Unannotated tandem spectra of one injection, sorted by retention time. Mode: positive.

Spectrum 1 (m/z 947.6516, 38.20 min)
401.473(100),249.023(90),603.369(83),585.517(57),699.793(27),649.416(26)
667.495(22),529.448(21),231.116(19),571.325(15),593.570(11),217.115(11)
435.474(9),419.438(9),601.607(8),650.560(8),449.450(7),305.113(7)
797.599(6),668.324(5),583.508(5),741.650(4),821.868(4),513.506(4)
584.881(4),835.385(4)

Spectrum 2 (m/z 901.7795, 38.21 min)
883.594(100),884.651(44),869.651(42),249.111(21),870.651(20)

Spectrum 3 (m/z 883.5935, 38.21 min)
248.984(100),529.362(76),585.408(58),603.350(21),231.096(16),530.315(11)
449.332(10),571.468(8),586.483(7),357.408(7),216.993(7),435.418(7)
338.397(6)

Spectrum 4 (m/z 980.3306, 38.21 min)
978.136(100),737.682(39),245.200(29),675.838(27),595.751(26),946.026(25)
977.399(25),622.603(23),730.930(22),824.793(21),812.270(20),462.458(20)
925.730(19),960.689(18),943.632(18),942.464(18),689.807(17),327.038(16)
621.619(16),643.396(14),747.145(12),396.256(12),927.516(11),961.972(9)
700.834(8),497.336(7),261.177(6),468.101(6)

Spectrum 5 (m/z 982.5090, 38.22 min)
641.506(100),963.770(99),945.786(74),965.742(71),927.768(57),705.512(56)
964.639(50),928.661(48),362.898(34),946.777(24),573.352(18),815.859(18)
485.692(14),707.696(13),271.013(12),311.389(12),947.473(12),807.431(11)
675.900(10),717.518(9),951.748(9),685.410(8),330.830(8),753.400(8)
639.393(7),735.832(6),974.088(6),966.557(6)

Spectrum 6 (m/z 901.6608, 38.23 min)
883.684(100),869.755(45),884.683(38),249.053(22),870.728(16)

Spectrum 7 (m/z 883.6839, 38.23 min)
249.026(100),529.416(98),585.456(59),603.410(23),231.022(17),449.376(11)
530.463(9),586.472(7),435.432(7),571.337(7),217.058(6),653.534(6)
491.546(6),250.134(4)

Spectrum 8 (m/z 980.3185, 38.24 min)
978.742(100),927.839(61),942.737(57),945.981(44),961.760(43),959.873(39)
977.656(32),483.339(30),925.762(28),309.054(26),335.058(24),723.637(22)
325.048(21),586.318(18),948.005(16),920.727(15),963.233(15),352.393(13)
755.695(12),949.658(11),943.737(11),680.380(7),459.380(6),925.127(5)
921.670(5)

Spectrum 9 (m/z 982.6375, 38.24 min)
641.427(100),965.828(84),963.861(71),964.773(55),928.731(45),705.394(41)
363.033(39),945.681(34),927.929(28),621.470(27),950.146(20),871.958(19)
927.156(17),271.205(15),735.657(15),946.757(12),647.804(11),947.813(11)
330.890(11),815.720(9),929.708(9),857.441(8),952.241(8),951.337(8)
266.182(8),898.895(8),952.932(8),966.666(7)

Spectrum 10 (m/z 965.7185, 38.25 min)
947.664(100),933.774(44),249.014(18),621.407(13),945.710(10),603.393(8)
948.757(6),931.698(5),932.904(4)

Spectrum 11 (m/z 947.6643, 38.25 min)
603.330(100),249.049(96),585.414(67),649.553(33),699.852(23),667.427(22)
231.106(18),529.353(17),305.169(15),419.401(13),435.510(12),601.476(11)
343.409(9),217.115(9),593.505(9),449.421(9),571.468(9),651.655(8)
727.580(7),668.527(7),741.590(6),669.471(5),291.224(5),891.597(5)
650.575(5),513.514(5),835.744(4)

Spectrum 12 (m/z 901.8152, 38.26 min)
883.603(100),869.624(45),884.661(43),249.107(22),870.763(19)

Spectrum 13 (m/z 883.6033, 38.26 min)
249.021(100),529.416(74),585.435(59),337.409(34),231.039(23),603.334(19)
530.503(16),586.529(15),449.474(11),357.351(8),435.455(6),653.633(6)
604.637(6),216.907(5)

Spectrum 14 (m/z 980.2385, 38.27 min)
977.758(100),945.440(38),963.688(36),959.707(30),942.689(27),927.658(26)
978.664(21),946.115(21),961.548(20),730.812(16),581.492(14),946.896(14)
857.888(14),850.949(12),442.239(12),696.025(12),219.225(11),924.571(11)
839.964(11),866.793(10),491.418(10),962.650(10),359.732(9),327.002(9)
358.077(8),309.233(7),586.476(7),590.428(7)

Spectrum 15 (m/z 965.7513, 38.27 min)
947.615(100),933.581(44),249.056(18),621.462(12),945.755(11),948.707(9)
603.533(6),931.780(5)

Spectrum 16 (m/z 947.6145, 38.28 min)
249.079(100),603.397(76),585.520(67),649.411(53),667.397(32),699.924(25)
529.481(19),231.133(14),305.223(12),571.413(11),601.492(9),651.582(8)
593.500(8),337.338(7),699.232(7),435.401(6),583.389(6),668.487(6)
217.073(6),669.544(5),275.272(5),835.755(5),741.440(5),205.154(4)

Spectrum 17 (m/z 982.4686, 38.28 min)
641.470(100),963.651(63),621.435(50),965.782(40),945.633(39),705.346(36)
622.589(30),363.218(29),964.785(27),928.656(18),927.555(16),946.642(15)
797.605(11),889.917(11),815.886(8),858.607(8),453.336(8),735.463(7)
707.671(7),623.649(7),715.789(7),270.919(6),716.839(6),947.539(6)
375.213(5),441.508(5),521.856(4),310.264(4)

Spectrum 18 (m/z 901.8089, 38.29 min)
883.599(100),884.633(43),869.697(43),248.992(20),870.734(18)

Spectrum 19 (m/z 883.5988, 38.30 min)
249.072(100),529.400(66),585.470(59),337.349(31),603.525(28),530.484(14)
231.113(11),217.024(11),586.440(10),435.473(8),449.518(8),338.408(7)
357.065(4),653.413(4),253.231(4),604.549(4)

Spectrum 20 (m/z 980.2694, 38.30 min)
977.757(100),942.579(75),978.728(74),945.573(66),963.620(59),675.726(39)
928.022(38),946.847(38),622.931(31),947.842(26),959.833(22),699.569(16)
883.808(15),669.813(15),732.941(15),810.853(15),267.292(14),833.503(14)
678.671(13),521.580(12),676.956(12),617.460(11),822.841(11),839.677(11)
928.769(10),755.519(10),711.978(9),698.801(9)

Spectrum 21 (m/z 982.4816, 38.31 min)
641.438(100),621.341(68),622.483(64),964.663(58),965.666(51),963.806(39)
927.659(30),945.758(27),363.133(26),705.533(22),951.756(20),946.687(13)
947.893(12),929.454(11),707.666(9),715.901(8),928.569(8),963.103(8)
956.377(7),735.881(7),530.282(6),687.701(6),902.810(6),841.890(6)
931.400(6),744.633(5),949.542(5),623.316(5)

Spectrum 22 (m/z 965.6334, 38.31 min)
947.799(100),933.770(57),947.179(42),249.066(28),621.436(26),945.769(20)
603.438(11),931.721(10),622.464(10),932.921(9),585.462(5),589.461(4)

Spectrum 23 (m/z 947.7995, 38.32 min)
401.431(100),249.072(98),603.390(90),585.583(68),667.544(43),649.551(43)
699.865(25),601.443(22),231.123(22),529.323(18),305.064(12),668.491(11)
449.418(11),345.411(9),435.326(9),650.677(9),571.581(8),669.632(8)
402.433(6),217.103(6),584.666(6),593.457(6),221.203(5),275.340(5)
797.738(5),291.086(5),741.615(4),341.384(4)

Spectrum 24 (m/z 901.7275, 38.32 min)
883.730(100),869.703(42),884.757(38),249.002(20),870.814(18)

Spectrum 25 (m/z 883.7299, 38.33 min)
249.077(100),529.321(67),585.364(51),603.401(24),586.441(20),231.088(20)
530.374(10),357.378(8),217.155(8),449.398(6),435.498(6),319.344(6)
653.567(5)

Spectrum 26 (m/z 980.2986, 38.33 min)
977.824(100),942.759(45),927.583(36),707.399(33),946.661(33),675.791(31)
962.896(30),904.929(30),961.165(23),352.276(23),928.296(22),963.629(22)
397.480(21),443.281(20),928.938(19),506.508(18),708.460(18),959.559(18)
399.297(16),266.333(16),964.563(14),925.111(14),943.981(14),948.856(14)
638.105(13),685.623(13),712.927(13),748.613(12)

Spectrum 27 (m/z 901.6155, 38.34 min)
883.614(100),869.696(44),249.114(20)

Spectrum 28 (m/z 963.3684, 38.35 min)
945.776(100),931.764(48),249.136(27),943.665(23),945.175(21),667.420(15)
961.744(13),929.712(8),309.023(8),946.888(7),621.491(6),930.696(5)
619.420(5),795.721(5),932.792(4)

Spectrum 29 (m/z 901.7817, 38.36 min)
883.655(100),869.664(48),884.696(43),249.035(22),870.703(20)

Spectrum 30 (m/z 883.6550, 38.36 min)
249.001(100),529.419(92),585.460(59),603.442(24),231.016(15),586.509(14)
319.318(11),449.294(9),530.490(8),357.289(6),435.387(6),339.374(6)
571.536(5),216.956(4)

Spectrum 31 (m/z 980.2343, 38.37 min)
977.732(100),945.691(89),963.858(51),942.569(30),927.545(26),961.711(21)
946.694(20),943.797(19),706.074(17),915.618(15),964.851(14),917.306(13)
898.808(12),676.962(10),875.867(10),870.735(9),826.151(9),795.462(8)
948.827(8),960.687(8),732.245(8),679.617(8),912.556(7),357.382(7)
900.834(6),839.785(6),883.351(6),884.620(6)

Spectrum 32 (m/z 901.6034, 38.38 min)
883.661(100),869.704(44),249.102(16)

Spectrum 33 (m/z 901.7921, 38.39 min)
883.576(100),884.740(42),869.659(41),249.115(20),870.704(17)

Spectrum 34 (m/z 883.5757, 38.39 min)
249.019(100),529.394(64),585.442(50),586.601(15),603.420(14),231.014(11)
530.497(10),449.406(9),217.084(8),357.345(6),653.746(5),435.375(4)

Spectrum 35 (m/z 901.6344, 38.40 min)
883.668(100),869.676(47),249.027(16)

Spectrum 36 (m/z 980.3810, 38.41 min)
945.677(100),942.648(83),963.808(55),943.581(46),959.719(45),883.549(45)
928.767(44),360.438(38),978.864(33),927.570(32),485.286(29),949.144(25)
667.897(25),962.862(25),617.115(22),705.704(22),845.797(21),977.834(21)
425.676(20),946.807(19),653.908(18),311.295(18),968.818(18),854.138(15)
811.637(15),821.394(15),679.513(14),723.779(14)

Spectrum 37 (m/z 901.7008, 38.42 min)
883.632(100),869.744(47),249.118(18)

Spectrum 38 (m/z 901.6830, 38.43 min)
883.669(100),869.758(44),884.674(38),249.050(22),870.711(19)

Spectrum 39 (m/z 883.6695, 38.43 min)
249.031(100),529.384(84),585.528(64),337.367(41),603.482(18),231.107(18)
530.327(10),357.439(8),586.603(7),435.352(7),449.472(6),217.047(5)
571.500(5),338.416(4)

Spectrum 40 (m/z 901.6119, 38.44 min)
883.698(100),869.672(54),249.022(16)

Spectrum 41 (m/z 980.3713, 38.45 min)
945.727(100),942.597(61),963.088(54),927.806(50),977.997(37),711.810(32)
963.824(29),978.836(25),964.735(22),712.794(22),961.782(18),928.898(15)
946.898(15),355.309(15),791.822(15),642.654(14),265.247(13),885.604(12)
949.127(12),713.703(12),527.584(11),676.001(11),768.559(10),619.137(9)
943.639(9),705.691(9),485.506(9),663.175(8)

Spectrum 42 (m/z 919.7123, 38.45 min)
901.581(100),903.840(23),889.564(12),902.615(11),809.691(10),899.556(10)
643.333(9),753.778(9),735.376(8),673.717(7),917.527(6),905.894(5)
849.642(5),271.022(5),308.218(4)

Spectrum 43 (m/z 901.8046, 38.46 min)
883.642(100),869.624(44),884.627(41),248.999(22),870.741(18)

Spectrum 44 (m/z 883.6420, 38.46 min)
249.018(100),529.382(74),585.471(48),603.435(22),231.117(14),653.502(9)
319.392(9),586.539(8),217.119(8),530.376(8),449.505(6),435.491(6)
604.476(4),357.421(4)

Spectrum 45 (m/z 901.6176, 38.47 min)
883.602(100),869.607(41),249.098(14)

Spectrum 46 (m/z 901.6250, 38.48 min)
883.669(100),869.723(45),249.066(20),733.581(6)

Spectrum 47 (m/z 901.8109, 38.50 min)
883.625(100),869.783(47),884.711(46),249.051(22),870.829(16)

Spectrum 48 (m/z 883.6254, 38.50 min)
249.140(100),529.319(70),585.433(61),231.167(19),603.434(18),586.569(11)
435.450(10),357.146(9),449.433(8),530.351(7),604.547(5),217.125(4)
571.333(4),250.142(4)

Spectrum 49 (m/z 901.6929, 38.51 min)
883.636(100),869.677(43),249.122(16)

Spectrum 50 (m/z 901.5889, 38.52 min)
883.633(100),869.716(51),249.096(15)

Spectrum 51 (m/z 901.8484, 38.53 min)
883.594(100),884.707(46),869.688(43),249.042(21),870.643(20)

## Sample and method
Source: Halalkaliarchaeum desulfuricum
Instrument: LTQ XL
Preparation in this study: Freeze-dried biomass extracted by modified Bligh-Dyer, redissolved in hexane:isopropanol:water, analysed by normal-phase HPLC-ion trap MS (LTQ XL).
Run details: material: archaeal biomass lipid extract; setting: hypersaline lake isolate
Study: Lipidome of archaea From Hypersaline Lakes2
